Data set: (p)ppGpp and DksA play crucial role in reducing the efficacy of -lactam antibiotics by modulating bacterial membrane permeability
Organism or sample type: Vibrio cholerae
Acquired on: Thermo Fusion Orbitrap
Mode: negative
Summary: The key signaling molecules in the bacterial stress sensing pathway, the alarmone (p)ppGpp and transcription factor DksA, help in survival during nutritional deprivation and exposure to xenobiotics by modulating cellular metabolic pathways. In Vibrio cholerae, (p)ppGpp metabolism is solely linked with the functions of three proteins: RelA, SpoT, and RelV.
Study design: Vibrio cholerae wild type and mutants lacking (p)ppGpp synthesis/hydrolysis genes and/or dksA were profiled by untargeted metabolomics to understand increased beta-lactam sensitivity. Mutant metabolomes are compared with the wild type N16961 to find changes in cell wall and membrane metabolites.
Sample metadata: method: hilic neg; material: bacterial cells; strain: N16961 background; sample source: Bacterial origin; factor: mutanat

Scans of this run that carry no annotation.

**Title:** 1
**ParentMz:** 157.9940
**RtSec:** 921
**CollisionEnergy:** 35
MZ  RelativeIntensity
53.915  2
59.014  100
60.017  28
90.075  2
132.887  2
//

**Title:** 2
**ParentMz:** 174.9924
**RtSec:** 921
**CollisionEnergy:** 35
MZ  RelativeIntensity
52.000  16
57.038  15
59.014  100
60.041  16
83.120  17
92.015  17
//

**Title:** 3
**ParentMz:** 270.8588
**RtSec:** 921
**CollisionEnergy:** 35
MZ  RelativeIntensity
58.007  55
59.013  100
99.041  61
118.886  59
124.836  71
264.917  69
//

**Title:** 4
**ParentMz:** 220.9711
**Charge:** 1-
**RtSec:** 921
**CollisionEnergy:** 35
MZ  RelativeIntensity
59.014  100
85.071  58
95.943  50
131.122  58
137.906  52
151.200  58
166.983  74
180.020  55
//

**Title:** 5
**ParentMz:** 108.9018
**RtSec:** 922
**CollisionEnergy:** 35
MZ  RelativeIntensity
50.236  80
57.540  88
60.543  100
67.150  82
69.011  97
69.041  85
73.574  80
83.685  80
87.143  85
88.931  80
93.199  79
94.444  92
94.603  89
//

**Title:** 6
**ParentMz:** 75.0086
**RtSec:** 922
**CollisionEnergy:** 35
MZ  RelativeIntensity
51.374  46
51.902  50
63.085  50
72.150  52
75.008  100
//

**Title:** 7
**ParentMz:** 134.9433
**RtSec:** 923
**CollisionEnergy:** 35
MZ  RelativeIntensity
59.013  100
99.925  53
107.050  49
//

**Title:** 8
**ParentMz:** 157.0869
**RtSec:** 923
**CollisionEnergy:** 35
MZ  RelativeIntensity
59.014  100
//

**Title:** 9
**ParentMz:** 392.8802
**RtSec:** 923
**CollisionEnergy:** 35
MZ  RelativeIntensity
59.013  100
71.895  20
86.081  24
94.924  23
123.158  26
156.990  36
165.983  22
318.348  24
377.205  26
//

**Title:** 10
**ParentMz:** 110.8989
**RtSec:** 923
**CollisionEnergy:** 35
MZ  RelativeIntensity
56.927  97
63.931  98
67.363  89
80.747  100
94.285  97
//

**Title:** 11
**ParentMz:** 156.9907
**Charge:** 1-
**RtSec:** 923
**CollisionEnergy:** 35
MZ  RelativeIntensity
59.014  100
//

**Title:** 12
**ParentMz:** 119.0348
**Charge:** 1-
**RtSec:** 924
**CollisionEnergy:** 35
MZ  RelativeIntensity
59.014  100
//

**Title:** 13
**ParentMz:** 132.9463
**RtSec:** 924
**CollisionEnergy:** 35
MZ  RelativeIntensity
50.660  15
52.449  14
59.014  100
60.153  12
63.191  16
67.807  12
71.013  22
73.862  14
93.139  12
104.241  12
129.284  15
130.634  12
//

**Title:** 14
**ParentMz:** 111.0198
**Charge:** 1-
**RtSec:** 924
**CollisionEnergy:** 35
MZ  RelativeIntensity
51.942  42
56.307  34
57.736  33
58.379  34
59.903  31
106.448  41
111.019  100
//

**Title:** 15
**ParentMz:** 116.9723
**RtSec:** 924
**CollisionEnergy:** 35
MZ  RelativeIntensity
53.036  31
59.013  100
73.029  59
75.953  29
75.971  32
84.892  29
//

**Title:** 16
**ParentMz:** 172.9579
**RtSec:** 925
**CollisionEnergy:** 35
MZ  RelativeIntensity
51.077  70
65.894  86
66.971  65
70.077  69
90.032  68
101.022  69
154.947  100
156.882  81
//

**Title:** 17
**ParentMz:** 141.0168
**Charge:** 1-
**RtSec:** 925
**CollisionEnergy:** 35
MZ  RelativeIntensity
59.013  100
//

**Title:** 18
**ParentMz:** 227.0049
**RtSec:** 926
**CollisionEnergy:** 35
MZ  RelativeIntensity
59.013  100
106.884  5
148.973  7
166.983  25
//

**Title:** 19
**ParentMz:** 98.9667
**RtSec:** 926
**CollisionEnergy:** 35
MZ  RelativeIntensity
60.993  100
71.351  33
76.593  36
85.152  33
88.206  34
//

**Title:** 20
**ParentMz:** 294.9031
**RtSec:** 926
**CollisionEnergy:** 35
MZ  RelativeIntensity
58.069  13
59.013  100
81.103  11
259.861  10
//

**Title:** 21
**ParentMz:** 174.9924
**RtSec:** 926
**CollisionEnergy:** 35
MZ  RelativeIntensity
59.013  100
96.024  17
106.865  17
125.106  17
146.898  19
148.973  21
//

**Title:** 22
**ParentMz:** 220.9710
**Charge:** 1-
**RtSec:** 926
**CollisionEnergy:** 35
MZ  RelativeIntensity
52.944  40
59.013  100
72.939  43
131.077  49
166.984  82
202.238  40
//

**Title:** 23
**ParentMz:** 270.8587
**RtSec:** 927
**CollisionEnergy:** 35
MZ  RelativeIntensity
59.013  94
89.099  100
93.041  96
184.810  94
//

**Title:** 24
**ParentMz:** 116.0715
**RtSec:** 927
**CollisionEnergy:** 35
MZ  RelativeIntensity
53.752  41
55.713  38
59.013  100
60.643  43
66.258  50
72.610  40
107.537  45
//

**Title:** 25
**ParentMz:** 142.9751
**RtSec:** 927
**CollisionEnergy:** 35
MZ  RelativeIntensity
59.014  100
59.040  3
60.017  4
64.084  3
80.916  5
101.131  4
//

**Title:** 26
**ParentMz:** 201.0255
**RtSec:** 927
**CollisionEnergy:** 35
MZ  RelativeIntensity
51.990  6
59.014  100
61.039  6
62.084  6
87.073  6
137.844  8
156.005  7
165.094  7
165.111  7
//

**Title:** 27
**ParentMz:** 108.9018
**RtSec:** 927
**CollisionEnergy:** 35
MZ  RelativeIntensity
62.462  82
66.917  82
69.309  99
72.773  94
74.782  86
82.730  87
104.887  87
105.770  100
106.139  83
//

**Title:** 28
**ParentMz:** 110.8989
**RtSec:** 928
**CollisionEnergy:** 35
MZ  RelativeIntensity
50.746  75
57.202  83
61.211  100
70.373  73
80.178  74
81.403  74
84.068  72
85.247  85
88.593  72
96.135  85
//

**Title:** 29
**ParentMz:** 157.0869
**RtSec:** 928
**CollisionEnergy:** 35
MZ  RelativeIntensity
59.014  100
//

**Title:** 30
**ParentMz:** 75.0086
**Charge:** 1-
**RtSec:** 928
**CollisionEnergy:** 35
MZ  RelativeIntensity
60.541  49
68.987  45
71.900  43
72.727  46
72.788  48
72.791  45
75.008  100
//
